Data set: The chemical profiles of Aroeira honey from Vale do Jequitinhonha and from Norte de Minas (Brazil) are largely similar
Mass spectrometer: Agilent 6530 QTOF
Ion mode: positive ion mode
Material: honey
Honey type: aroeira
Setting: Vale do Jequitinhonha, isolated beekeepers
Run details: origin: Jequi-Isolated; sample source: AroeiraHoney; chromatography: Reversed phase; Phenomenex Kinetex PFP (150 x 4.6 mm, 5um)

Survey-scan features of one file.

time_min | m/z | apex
3.38 | 142.051 | 2.0e3
3.38 | 331.100 | 1.9e3
3.38 | 180.066 | 1.8e3
3.38 | 231.084 | 1.6e3
3.38 | 239.078 | 1.5e3
3.38 | 274.131 | 1.4e3
3.38 | 144.067 | 1.3e3
3.38 | 349.108 | 1.2e3
3.38 | 336.068 | 1.1e3
3.38 | 317.116 | 1.1e3
3.38 | 510.111 | 1.1e3
3.38 | 290.160 | 1.1e3
3.38 | 139.050 | 1.0e3
3.38 | 150.058 | 1.0e3
3.38 | 318.132 | 8.4e2
3.39 | 114.058 | 2.3e3
3.39 | 102.128 | 1.6e3
3.39 | 330.056 | 1.3e3
3.39 | 361.112 | 1.0e3
3.40 | 398.157 | 2.1e3
3.40 | 243.942 | 1.0e3
3.40 | 371.315 | 9.2e2
3.40 | 152.067 | 8.6e2
3.41 | 353.301 | 1.0e3
3.41 | 381.088 | 9.8e2
3.41 | 311.140 | 9.1e2
3.42 | 125.067 | 8.5e2
3.43 | 125.930 | 1.2e3
3.43 | 270.967 | 1.0e3
3.43 | 106.972 | 1.2e3
3.43 | 254.995 | 1.1e3
3.44 | 303.147 | 1.2e3
3.45 | 316.995 | 2.5e3
3.45 | 392.287 | 1.2e3
3.45 | 132.004 | 9.0e2
3.46 | 104.007 | 1.4e3
3.46 | 114.947 | 1.1e3
3.46 | 250.883 | 8.6e2
3.47 | 116.070 | 2.8e3
3.47 | 168.952 | 8.6e2
3.47 | 159.024 | 8.4e2
3.48 | 265.023 | 2.0e3
3.48 | 130.991 | 1.0e3
3.48 | 104.108 | 1.1e3
3.48 | 150.113 | 1.1e3
3.48 | 233.135 | 9.5e2
3.48 | 297.245 | 8.7e2
3.49 | 174.990 | 1.2e3
3.49 | 111.043 | 8.9e2
3.50 | 141.003 | 1.4e3
3.50 | 137.966 | 1.1e3
3.50 | 120.909 | 9.5e2
3.50 | 126.950 | 9.5e2
3.52 | 391.285 | 2.9e3
3.52 | 152.981 | 1.5e3
3.52 | 158.996 | 1.3e3
3.52 | 141.958 | 1.1e3
3.52 | 154.977 | 9.2e2
3.53 | 234.149 | 1.8e3
3.53 | 122.059 | 9.3e2
3.53 | 132.101 | 8.9e2
3.54 | 140.957 | 2.5e3
3.54 | 175.920 | 1.3e3
3.54 | 234.907 | 9.0e2
3.55 | 125.024 | 1.1e3
3.55 | 136.062 | 1.1e3
3.56 | 168.957 | 8.8e2
3.58 | 122.967 | 2.2e3
3.58 | 125.928 | 1.1e3
3.59 | 149.060 | 1.3e3
3.59 | 233.139 | 1.1e3
3.60 | 167.034 | 1.7e3
3.62 | 383.146 | 8.7e2
3.62 | 381.092 | 8.4e2
3.63 | 109.102 | 1.1e3
3.63 | 140.987 | 9.3e2
3.64 | 140.955 | 1.9e3
3.64 | 134.893 | 1.9e3
3.64 | 149.064 | 1.5e3
3.64 | 116.929 | 1.3e3
3.64 | 113.060 | 8.5e2
3.64 | 138.964 | 2.6e3
3.64 | 158.995 | 1.1e3
3.64 | 255.267 | 1.1e3
3.64 | 250.088 | 9.6e2
3.65 | 314.085 | 2.8e3
3.65 | 316.997 | 1.3e3
3.66 | 141.002 | 1.5e3
3.67 | 144.100 | 8.7e2
3.67 | 254.994 | 8.5e2
3.68 | 104.108 | 8.6e2
3.69 | 137.046 | 2.0e3
3.69 | 174.991 | 1.3e3
3.69 | 219.046 | 1.1e3
3.70 | 234.151 | 1.6e3
3.70 | 256.084 | 1.2e3
3.70 | 274.092 | 9.7e2
3.70 | 130.051 | 2.4e3
3.70 | 238.072 | 1.8e3
3.71 | 134.895 | 1.8e3
